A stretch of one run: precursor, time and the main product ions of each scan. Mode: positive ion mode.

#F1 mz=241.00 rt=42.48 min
213.9933=1000; 232.0040=649; 223.9777=485; 209.0603=111

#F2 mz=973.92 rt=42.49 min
473.9589=1000; 696.9280=978; 464.9600=574; 687.9230=191; 697.9327=46; 465.9569=44

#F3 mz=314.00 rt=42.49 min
91.0551=1000; 149.0238=526; 272.9706=387; 92.0584=127; 150.0274=70

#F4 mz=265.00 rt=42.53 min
241.9882=1000; 223.9776=526; 256.0039=335

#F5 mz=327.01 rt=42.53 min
98.9850=1000; 174.9928=591; 251.0010=250

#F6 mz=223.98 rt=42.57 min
149.0240=1000; 177.0551=417; 150.0271=128; 178.0593=96; 196.9674=88; 59.0504=84; 213.0572=78; 212.8785=71; 154.1394=67; 50.9320=55; 50.0314=53

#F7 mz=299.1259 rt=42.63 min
187.0017=1000; 130.9391=399; 243.0650=173; 153.0136=104; 283.1755=71; 57.0710=55

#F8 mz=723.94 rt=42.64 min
473.9594=1000; 464.9589=487; 696.9285=205; 465.9538=84; 241.9885=45; 446.9482=42; 687.9286=41

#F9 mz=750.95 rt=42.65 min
473.9591=1000; 464.9572=293; 250.9887=243; 696.9270=179; 473.8941=47

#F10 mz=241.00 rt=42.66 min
213.9931=1000; 232.0039=646; 223.9779=523; 209.0605=49; 195.1230=45

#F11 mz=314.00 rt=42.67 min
91.0551=1000; 149.0238=523; 272.9706=399; 92.0584=108; 150.0271=74

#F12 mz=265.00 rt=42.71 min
241.9882=1000; 223.9775=546; 256.0039=346

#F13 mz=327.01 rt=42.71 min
98.9850=1000; 174.9928=545; 251.0010=234

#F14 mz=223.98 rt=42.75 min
149.0239=1000; 177.0553=590; 223.9785=225; 196.9668=116; 59.0501=98; 167.9953=80; 105.0347=68; 93.1169=63; 89.0607=60; 54.0552=53

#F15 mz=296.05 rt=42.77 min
184.0200=1000; 240.0826=647; 250.9888=568; 269.0356=435; 88.0767=204; 223.9775=60; 59.0503=55; 248.2551=46; 83.1150=41

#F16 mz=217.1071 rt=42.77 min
217.1072=1000; 173.0816=549; 155.0709=368; 111.0450=233; 89.0606=95; 129.0554=95; 199.0978=72; 130.0325=24

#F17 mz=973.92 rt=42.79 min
696.9302=1000; 473.9597=894; 464.9588=446; 687.9238=211

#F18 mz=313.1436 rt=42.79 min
91.0551=1000; 149.0240=496; 272.9707=195

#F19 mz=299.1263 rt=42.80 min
187.0017=1000; 130.9392=350; 243.0642=195; 153.0141=82; 283.1782=53; 57.0710=52

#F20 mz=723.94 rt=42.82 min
473.9597=1000; 464.9592=649; 696.9305=254; 465.9532=101; 446.9471=49; 687.9218=48; 241.9875=40

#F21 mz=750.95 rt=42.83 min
473.9588=1000; 464.9605=347; 250.9889=307; 696.9255=108; 473.8936=52

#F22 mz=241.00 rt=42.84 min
213.9934=1000; 232.0040=579; 223.9777=492

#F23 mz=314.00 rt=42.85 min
91.0552=1000; 149.0240=545; 272.9708=338; 92.0586=131; 150.0274=56; 205.0870=42

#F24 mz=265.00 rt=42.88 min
241.9883=1000; 223.9776=554; 256.0040=329

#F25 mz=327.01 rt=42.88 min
98.9851=1000; 174.9929=511; 251.0012=222

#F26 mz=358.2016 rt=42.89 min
191.1074=1000; 358.2029=384; 161.0966=133; 192.1110=76; 135.0813=46

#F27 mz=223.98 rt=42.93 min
149.0240=1000; 177.0549=494; 150.0274=120; 223.9773=100; 178.0587=94; 196.9669=83; 89.0605=83; 59.0503=69; 207.7621=56; 177.8542=55

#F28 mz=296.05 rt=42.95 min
184.0201=1000; 250.9890=564; 240.0825=525; 269.0358=373; 88.0766=235; 59.0503=78; 223.9768=58; 241.9885=58; 263.0151=48; 87.0449=48; 198.0934=47; 231.9253=41

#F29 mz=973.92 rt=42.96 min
473.9591=1000; 696.9308=937; 464.9581=526; 687.9248=152

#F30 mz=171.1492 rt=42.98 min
171.1499=1000; 89.0719=452; 72.0455=209; 83.0866=52

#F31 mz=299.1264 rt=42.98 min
187.0019=1000; 130.9391=390; 243.0648=137; 153.0137=92; 57.0711=55

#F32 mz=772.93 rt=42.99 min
272.9706=1000; 495.9401=201; 522.9528=125

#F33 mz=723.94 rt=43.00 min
473.9597=1000; 464.9593=584; 696.9305=264; 465.9581=83; 446.9479=60; 474.9583=49

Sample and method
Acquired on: Q Exactive
Preparation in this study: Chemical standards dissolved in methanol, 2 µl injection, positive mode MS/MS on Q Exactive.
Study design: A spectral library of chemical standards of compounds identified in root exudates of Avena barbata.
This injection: run type: standard; extract: methanol; method: positive mode MS/MS, Q Exactive, 2 µl injection; material: chemical standards of root exudate compounds
Data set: Library of exudate compounds
Accession: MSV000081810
